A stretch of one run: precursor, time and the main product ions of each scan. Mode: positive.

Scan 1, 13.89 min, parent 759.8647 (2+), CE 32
(920.8348 9)
(757.8671 26)
(612.8784 6)
(600.9000 10)
(599.8923 29)
(598.8907 100)
(597.8929 10)
(596.8930 17)
(584.9105 11)
(538.8673 6)
(453.9229 11)
(440.9189 8)
(439.9173 37)
(437.9197 8)
(435.9194 10)
(423.8938 6)
(405.8745 11)
(397.9038 8)

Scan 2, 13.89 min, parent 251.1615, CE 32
(251.1643 44)
(219.1384 32)
(219.0555 22)
(219.0164 29)
(206.9801 31)
(191.0577 13)
(188.9697 22)
(173.0111 100)
(161.0121 60)
(149.0236 23)
(143.0007 20)
(139.0733 15)
(116.9842 16)
(99.0801 23)
(98.9845 96)
(95.0865 15)
(84.9599 15)
(80.9481 24)

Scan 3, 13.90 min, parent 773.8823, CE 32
(685.6520 28)
(598.8912 100)
(439.9187 72)
(307.8002 35)
(303.8077 26)
(302.7969 48)
(54.0630 28)

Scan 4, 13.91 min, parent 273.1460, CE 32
(258.9031 13)
(234.8990 12)
(227.9758 14)
(227.9277 8)
(221.8865 11)
(220.8842 100)
(219.8754 30)
(218.8679 63)
(212.9707 26)
(203.8805 22)
(202.9109 10)
(202.8728 40)
(201.8638 32)
(182.9378 9)
(102.9479 11)
(84.9599 22)
(67.9349 31)
(51.9404 18)

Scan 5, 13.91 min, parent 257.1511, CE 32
(242.9928 22)
(242.9321 100)
(224.9164 15)
(210.9405 26)
(203.9387 12)
(200.9248 16)
(197.9575 28)
(197.0119 19)
(196.9567 16)
(186.9357 21)
(184.9506 13)
(179.0027 14)
(169.9242 14)
(146.9760 13)
(84.9600 69)
(80.9476 49)
(54.0632 11)

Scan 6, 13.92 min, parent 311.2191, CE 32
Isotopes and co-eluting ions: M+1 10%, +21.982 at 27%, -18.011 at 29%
(311.2197 100)
(296.9166 2)
(293.2058 1)
(284.8811 1)
(283.0275 1)
(252.8834 1)
(225.0425 2)
(218.8680 2)
(208.8810 2)
(176.9865 1)
(146.9768 1)
(84.9598 2)
(80.9476 3)
(75.9481 1)
(73.0470 1)
(54.9270 1)

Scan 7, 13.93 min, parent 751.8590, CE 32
(574.1098 100)
(249.7634 93)
(148.5147 88)
(129.7100 84)
(124.6460 93)
(114.3036 81)
(109.0156 79)
(62.5989 79)

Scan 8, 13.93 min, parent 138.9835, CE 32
(128.5923 100)

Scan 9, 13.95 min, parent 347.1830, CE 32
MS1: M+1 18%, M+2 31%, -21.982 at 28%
(347.1810 100)
(329.2423 3)
(257.2342 3)
(233.0704 5)
(94.1296 3)
(80.9473 7)

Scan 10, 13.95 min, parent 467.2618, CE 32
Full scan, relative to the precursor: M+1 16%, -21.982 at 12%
(467.2611 100)
(83.1018 2)
(80.9480 3)
(51.9198 2)
(51.9149 4)

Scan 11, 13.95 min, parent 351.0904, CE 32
(351.0899 100)
(340.9669 6)
(337.1324 15)
(333.1724 10)
(322.9553 37)
(319.2257 9)
(305.1876 5)
(304.9431 29)
(274.9793 15)
(258.8591 7)
(230.8661 5)
(220.8849 25)
(218.8684 34)
(202.8736 33)
(201.8658 6)
(84.9593 10)
(80.9467 5)
(67.9345 5)

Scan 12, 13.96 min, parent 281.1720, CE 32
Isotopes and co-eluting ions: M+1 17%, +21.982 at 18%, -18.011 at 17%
(268.2899 40)
(267.0025 50)
(264.0940 40)
(249.1820 48)
(234.9193 50)
(226.8944 47)
(221.1556 46)
(219.1755 92)
(208.8833 76)
(202.8971 57)
(180.8888 56)
(165.0912 100)
(137.0582 38)
(95.0850 66)
(93.0703 37)
(81.0702 51)
(68.9319 38)

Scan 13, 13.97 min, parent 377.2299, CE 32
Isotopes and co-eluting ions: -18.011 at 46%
(377.2352 100)
(349.4087 30)
(328.3928 19)
(197.2027 47)
(186.1497 17)
(80.9474 24)

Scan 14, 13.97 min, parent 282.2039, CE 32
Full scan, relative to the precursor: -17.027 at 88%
(266.7231 5)
(253.8806 7)
(250.1780 100)
(250.1231 11)
(195.7968 5)
(96.1051 5)
(84.9601 9)
(80.9481 9)

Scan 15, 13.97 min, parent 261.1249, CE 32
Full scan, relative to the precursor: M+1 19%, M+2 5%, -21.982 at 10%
(261.1281 100)
(247.0498 2)
(233.1074 1)
(220.8752 1)
(214.9621 1)
(214.8680 1)
(204.9354 1)
(202.8691 1)
(201.0450 1)
(169.9252 1)
(168.9259 1)
(153.0244 2)
(144.1807 1)
(135.0127 4)
(133.0177 1)
(115.0060 1)
(84.9595 2)
(83.8804 1)

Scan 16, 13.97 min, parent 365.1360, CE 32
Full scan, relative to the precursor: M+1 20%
(365.1355 100)
(336.9348 7)
(329.2467 2)
(318.9260 1)
(301.2534 1)
(220.8837 1)
(218.8686 3)
(202.8734 2)
(80.9476 2)

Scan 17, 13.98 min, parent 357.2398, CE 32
(321.1227 64)
(290.9605 45)
(220.8821 55)
(218.8663 54)
(209.0797 39)
(202.8722 100)
(166.9108 46)
(80.9470 40)

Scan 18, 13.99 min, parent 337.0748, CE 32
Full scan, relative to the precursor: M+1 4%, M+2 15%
(337.0749 100)
(322.9240 2)
(319.2228 2)
(318.2156 2)
(308.9684 3)
(308.8973 2)
(305.1223 2)
(301.2156 2)
(290.9612 4)
(258.8589 2)
(234.9018 1)
(230.8680 1)
(220.8838 5)
(219.8728 1)
(218.8680 8)
(208.8837 3)
(202.8737 4)
(190.8728 2)

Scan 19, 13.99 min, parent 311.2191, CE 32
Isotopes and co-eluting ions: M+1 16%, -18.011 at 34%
(311.2198 100)
(296.9145 1)
(284.8805 2)
(283.0294 1)
(282.8429 1)
(225.0436 3)
(218.8673 1)
(208.8856 3)
(96.9373 2)
(84.9594 4)
(82.9442 1)
(80.9475 2)

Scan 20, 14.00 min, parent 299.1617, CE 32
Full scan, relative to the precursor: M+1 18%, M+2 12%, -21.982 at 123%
(299.1653 100)
(285.8627 7)
(285.0305 11)
(283.0467 9)
(281.1920 13)
(281.0482 6)
(271.8578 5)
(270.8168 8)
(255.8621 8)
(211.1581 5)
(183.1203 6)
(159.0797 5)
(84.9585 7)
(81.0696 7)
(72.9371 5)

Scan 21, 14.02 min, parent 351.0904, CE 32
(351.0916 100)
(337.1310 6)
(336.9369 4)
(323.9555 4)
(322.9561 44)
(319.2237 5)
(304.9447 31)
(274.9793 9)
(258.8618 6)
(230.8693 7)
(220.8841 27)
(218.8681 27)
(203.8818 5)
(202.8735 27)
(200.8576 4)
(139.0167 4)
(84.9594 4)
(84.9364 4)

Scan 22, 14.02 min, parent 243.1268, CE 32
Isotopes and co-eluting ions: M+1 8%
(229.1127 100)
(229.0045 4)
(220.8850 7)
(214.9754 2)
(211.1010 19)
(211.0620 3)
(210.9765 3)
(202.8734 4)
(196.9720 5)
(184.9145 2)
(182.9413 3)
(166.9461 3)
(105.0339 4)
(99.0807 4)
(95.0854 2)
(84.9598 5)
(71.9521 2)
(56.9650 8)

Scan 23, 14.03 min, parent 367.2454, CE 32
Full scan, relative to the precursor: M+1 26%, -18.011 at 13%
(367.2471 100)
(335.2151 4)
(335.1118 2)
(248.9122 2)
(191.1081 3)
(186.1558 2)
(80.9482 5)

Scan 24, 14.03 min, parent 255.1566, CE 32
(255.1552 23)
(241.0058 38)
(240.9402 14)
(231.0208 10)
(226.9821 27)
(222.9944 57)
(213.0104 52)
(208.9782 41)
(196.9578 18)
(196.9188 9)
(195.0004 26)
(190.9690 12)
(183.0004 11)
(164.9889 22)
(146.9785 15)
(139.0724 16)
(84.9597 100)
(80.9477 12)

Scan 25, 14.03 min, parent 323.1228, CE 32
(308.9348 88)
(290.9265 17)
(277.0984 20)
(248.8774 14)
(236.8795 11)
(226.8928 11)
(224.8779 15)
(220.8837 22)
(218.8665 43)
(208.8830 100)
(206.8679 30)
(190.8729 49)
(102.9484 13)
(84.9376 13)
(80.9479 13)
(72.9374 27)
(62.9819 23)
(55.9347 13)

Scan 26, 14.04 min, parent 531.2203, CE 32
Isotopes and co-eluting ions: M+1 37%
(531.2144 100)
(355.1877 54)
(332.2114 7)
(309.1834 27)
(80.9473 12)

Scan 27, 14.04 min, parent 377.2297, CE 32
(349.4057 100)
(296.9532 49)
(80.9480 68)
(51.9712 36)

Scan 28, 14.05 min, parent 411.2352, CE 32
(411.2357 100)
(161.1337 18)
(142.7724 17)
(80.9483 19)

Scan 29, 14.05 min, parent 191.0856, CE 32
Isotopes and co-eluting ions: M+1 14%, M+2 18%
(191.0856 100)
(189.0704 1)
(165.0706 1)
(163.9773 1)
(145.9666 3)
(144.9366 1)
(127.9565 1)
(126.9268 2)

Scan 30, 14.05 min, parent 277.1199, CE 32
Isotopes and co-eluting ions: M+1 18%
(277.1187 79)
(262.9302 8)
(248.9291 6)
(248.8539 6)
(236.8812 7)
(235.1695 100)
(230.9200 6)
(224.8792 5)
(218.8696 5)
(208.8835 27)
(207.8769 7)
(206.8675 8)
(191.8805 9)
(190.8733 11)
(179.1064 17)
(84.9595 12)
(72.9372 15)
(57.0703 11)

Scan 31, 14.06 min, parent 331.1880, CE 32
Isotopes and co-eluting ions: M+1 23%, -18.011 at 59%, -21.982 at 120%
(302.7670 11)
(301.2031 12)
(208.1413 11)
(176.9886 26)
(174.9938 17)
(109.0667 12)
(98.9843 100)

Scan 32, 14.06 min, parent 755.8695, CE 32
(134.6220 100)
(107.5342 79)
(80.9479 88)
(77.8340 73)

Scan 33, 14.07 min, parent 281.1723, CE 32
(281.1704 100)
(267.1502 5)
(267.0051 6)
(249.1851 10)
(237.0100 8)
(226.8915 9)
(222.8960 7)
(208.8825 9)
(202.8961 6)
(180.8865 6)
(165.0906 13)
(149.1344 5)
(95.0861 7)
(84.9599 13)
(81.0701 8)
(80.9481 7)
(71.0851 5)
(57.0695 6)

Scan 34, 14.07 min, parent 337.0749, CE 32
(337.0764 100)
(322.9232 4)
(308.9720 4)
(308.8964 2)
(290.9645 3)
(258.8633 2)
(234.9005 2)
(220.8836 6)
(219.8741 1)
(218.8671 10)
(209.1186 2)
(208.8848 3)
(203.8824 1)
(202.8748 5)
(201.8669 1)
(190.8739 3)
(139.0737 1)
(51.9403 1)

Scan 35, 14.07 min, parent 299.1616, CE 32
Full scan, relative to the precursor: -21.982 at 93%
(299.1656 100)
(285.8599 9)
(285.0284 17)
(283.0476 9)
(281.1898 6)
(281.0519 6)
(271.8651 6)
(270.8159 8)
(255.8620 10)
(254.8615 6)
(253.8512 6)
(229.0127 6)
(84.9601 8)
(77.0893 5)
(72.0526 5)

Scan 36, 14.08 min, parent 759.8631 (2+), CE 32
(920.8561 10)
(759.8659 8)
(757.8696 25)
(612.9041 9)
(600.8974 14)
(599.8922 34)
(598.8912 100)
(596.8898 8)
(584.9027 12)
(538.8671 6)
(453.9274 14)
(440.9172 10)
(439.9166 45)
(437.9172 6)
(435.9222 10)
(405.8750 15)
(397.9048 10)
(291.8034 9)

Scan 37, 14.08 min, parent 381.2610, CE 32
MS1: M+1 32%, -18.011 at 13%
(381.2645 100)
(367.1694 5)
(349.1677 2)
(319.2254 3)
(302.7892 2)
(129.0531 2)
(80.9478 3)

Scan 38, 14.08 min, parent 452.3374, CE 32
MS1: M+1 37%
(452.3432 77)
(434.3254 100)
(416.3166 77)
(388.3203 12)
(359.2986 15)
(247.2406 13)
(191.1841 8)
(142.0864 11)
(140.0709 10)
(135.1166 8)
(81.0699 9)
(80.9479 12)

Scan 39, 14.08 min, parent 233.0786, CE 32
(233.0785 9)
(219.0611 6)
(219.0280 23)
(205.0103 13)
(201.0450 100)
(191.0588 14)
(189.0159 7)
(187.0008 4)
(183.0328 7)
(175.0010 4)
(173.0486 76)
(171.0063 4)
(155.0380 29)
(127.0072 4)
(100.9911 10)
(99.0804 9)
(84.9599 22)
(56.9649 5)

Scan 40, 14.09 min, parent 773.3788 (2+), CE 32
(1075.7932 12)
(917.8307 15)
(916.8472 34)
(915.8450 12)
(771.8588 14)
(758.8702 16)
(757.8631 38)
(612.8922 18)
(599.8932 29)
(598.8907 100)
(597.8993 12)
(596.9005 27)
(584.9127 24)
(453.9268 12)
(439.9195 44)
(437.9179 12)
(405.8746 12)
(302.7966 12)

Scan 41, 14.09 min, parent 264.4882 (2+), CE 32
(289.9179 14)
(251.0076 16)
(236.9574 14)
(236.4585 38)
(234.4599 31)
(232.9967 15)
(229.4522 13)
(227.9531 23)
(227.4517 100)
(224.8798 14)
(220.9965 23)
(220.4460 28)
(208.8831 12)
(206.8695 13)
(202.9867 15)
(146.9749 17)
(84.9604 23)
(80.9482 12)

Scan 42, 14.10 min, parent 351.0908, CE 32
(351.0908 100)
(336.9313 5)
(322.9550 32)
(304.9453 22)
(274.9790 7)
(272.9834 5)
(258.8647 3)
(220.8835 23)
(219.8737 4)
(218.8683 21)
(203.8781 4)
(202.8725 20)
(201.8670 5)
(139.0145 3)
(84.9601 6)
(84.9370 4)

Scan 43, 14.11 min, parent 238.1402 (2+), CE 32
(242.9664 11)
(233.6314 11)
(233.1306 32)
(231.1334 14)
(225.0430 13)
(224.9615 14)
(224.6253 21)
(224.1236 100)
(224.0634 52)
(222.1256 12)
(215.6180 13)
(215.1183 58)
(208.0308 10)
(206.1138 17)
(205.9896 14)
(197.9298 14)
(99.0802 14)
(84.9594 12)

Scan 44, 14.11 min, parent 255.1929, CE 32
(255.1947 75)
(241.0063 40)
(240.9389 12)
(231.0219 12)
(227.0277 11)
(226.9824 25)
(222.9952 51)
(213.0106 46)
(208.9790 36)
(196.9576 21)
(194.9983 26)
(190.9697 13)
(183.0017 11)
(164.9888 27)
(146.9803 13)
(139.0732 15)
(84.9598 100)
(80.9482 12)

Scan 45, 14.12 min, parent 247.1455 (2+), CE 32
(233.1264 13)
(233.0433 100)
(232.9264 18)
(231.1303 12)
(224.1241 36)
(219.0269 87)
(215.1246 13)
(215.0319 25)
(214.9200 11)
(203.0325 33)
(201.1645 14)
(201.0161 49)
(200.9476 11)
(189.0175 25)
(185.0222 14)
(184.9122 13)
(171.0068 30)
(84.9596 19)

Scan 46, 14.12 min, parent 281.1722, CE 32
(281.1682 100)
(240.9094 7)
(238.8936 7)
(226.8889 12)
(208.8832 10)
(180.8859 10)
(165.0912 16)
(140.9927 6)
(101.0236 7)
(97.1006 8)
(95.0860 10)
(84.9599 9)
(67.0546 9)
(57.0700 11)

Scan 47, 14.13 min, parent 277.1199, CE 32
(262.9296 9)
(248.9299 6)
(248.8539 6)
(236.8802 7)
(235.1693 100)
(224.8767 7)
(218.8686 6)
(209.8906 5)
(208.8840 33)
(206.8680 6)
(191.8800 6)
(190.8728 13)
(179.1063 15)
(102.9486 7)
(84.9602 13)
(72.9371 16)
(57.0704 8)
(55.9349 6)

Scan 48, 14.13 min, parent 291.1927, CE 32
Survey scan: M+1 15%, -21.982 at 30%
(291.1965 100)
(276.9483 2)
(263.8293 1)
(263.0939 1)
(262.8273 3)
(259.1209 2)
(249.1845 7)
(220.8842 4)
(219.8760 2)
(218.8674 8)
(208.8869 4)
(206.8716 1)
(202.8770 2)
(201.8670 2)
(176.0800 2)
(84.9603 2)
(84.9384 2)
(67.9354 1)

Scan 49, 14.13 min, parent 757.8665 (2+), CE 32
(917.8349 19)
(916.8498 30)
(757.8624 69)
(755.8650 17)
(612.9096 24)
(599.8873 23)
(598.8907 100)
(597.9009 11)
(596.8958 33)
(594.8934 24)
(584.9034 14)
(582.8762 12)
(453.9316 19)
(439.9155 43)
(437.9209 11)
(435.9193 13)
(405.8724 18)
(291.8085 12)

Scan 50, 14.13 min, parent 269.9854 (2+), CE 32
(255.9679 39)
(251.2007 17)
(241.9611 12)
(237.9643 9)
(228.9467 37)
(224.9534 8)
(223.9470 9)
(223.2055 10)
(211.9406 9)
(210.9359 100)
(201.9252 11)
(196.9205 12)
(183.9115 26)
(155.1440 11)
(141.0908 9)
(95.0859 16)
(84.9604 8)
(81.0698 13)

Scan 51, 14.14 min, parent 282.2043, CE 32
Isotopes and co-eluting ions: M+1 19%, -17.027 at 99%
(250.1781 100)
(192.9068 5)
(84.9599 6)
(80.9480 7)

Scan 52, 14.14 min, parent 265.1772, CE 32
(251.0084 34)
(236.9595 43)
(234.9621 30)
(232.9918 34)
(227.9524 72)
(224.8787 37)
(223.1338 92)
(222.9006 27)
(220.9944 100)
(220.9496 28)
(208.8857 57)
(206.8676 43)
(202.9858 62)
(172.9731 35)
(146.9754 50)
(96.9377 34)
(84.9599 53)
(72.9378 29)

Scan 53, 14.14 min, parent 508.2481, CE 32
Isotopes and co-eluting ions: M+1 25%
(464.9467 88)
(311.0211 76)
(80.9472 100)

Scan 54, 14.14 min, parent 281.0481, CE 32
(281.0508 64)
(237.0080 42)
(226.8875 48)
(208.8836 100)
(202.8954 48)
(182.8925 35)
(180.8877 71)
(179.1440 37)
(165.0919 89)
(109.1016 80)
(95.0858 72)
(93.0708 41)
(84.9600 40)
(81.0701 57)
(80.9482 60)
(69.0701 60)
(57.0701 47)

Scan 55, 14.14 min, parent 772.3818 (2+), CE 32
(916.8254 21)
(914.8444 23)
(758.8645 21)
(757.8595 54)
(626.8869 27)
(612.9069 34)
(599.9055 19)
(598.8893 100)
(596.8945 56)
(594.8903 27)
(584.9112 22)
(578.8427 20)
(552.8652 20)
(439.9158 57)
(437.9184 22)
(435.9206 19)
(405.8783 33)
(372.7140 21)

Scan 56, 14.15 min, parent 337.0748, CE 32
(322.9219 19)
(308.9736 14)
(290.9607 19)
(258.8606 19)
(220.8822 18)
(218.8692 36)
(209.1151 81)
(202.8730 33)
(195.0987 100)

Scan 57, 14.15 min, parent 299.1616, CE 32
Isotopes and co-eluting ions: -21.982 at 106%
(299.1577 100)
(285.8602 7)
(285.0293 17)
(283.0490 12)
(282.2801 18)
(271.8584 6)
(254.8591 6)
(253.8507 9)
(84.9599 9)
(80.9475 6)
(74.9310 6)
(65.0432 5)

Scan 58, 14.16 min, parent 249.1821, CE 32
(249.1852 58)
(220.9946 6)
(220.9064 28)
(206.9794 8)
(202.9854 11)
(202.8959 22)
(192.9119 6)
(188.9693 19)
(184.8861 6)
(176.1189 10)
(174.9016 9)
(170.9573 11)
(161.0962 100)
(156.8905 8)
(150.0673 8)
(99.0806 6)
(80.9477 5)
(58.9608 6)

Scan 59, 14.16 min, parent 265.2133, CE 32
(251.0075 43)
(237.9093 28)
(236.9562 45)
(232.9971 40)
(232.9300 26)
(229.9486 26)
(227.9517 76)
(224.8777 44)
(220.9961 100)
(218.8663 26)
(208.8849 57)
(206.8692 45)
(202.9842 60)
(146.9748 59)
(96.9378 32)
(84.9602 51)
(80.9478 27)
(72.9371 42)

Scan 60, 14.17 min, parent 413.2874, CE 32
(404.3079 15)
(381.2932 22)
(301.1396 100)
(189.0160 29)
(91.0550 14)
(80.9479 18)

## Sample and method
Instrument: Thermo Q Exactive HF-X Orbitrap
Preparation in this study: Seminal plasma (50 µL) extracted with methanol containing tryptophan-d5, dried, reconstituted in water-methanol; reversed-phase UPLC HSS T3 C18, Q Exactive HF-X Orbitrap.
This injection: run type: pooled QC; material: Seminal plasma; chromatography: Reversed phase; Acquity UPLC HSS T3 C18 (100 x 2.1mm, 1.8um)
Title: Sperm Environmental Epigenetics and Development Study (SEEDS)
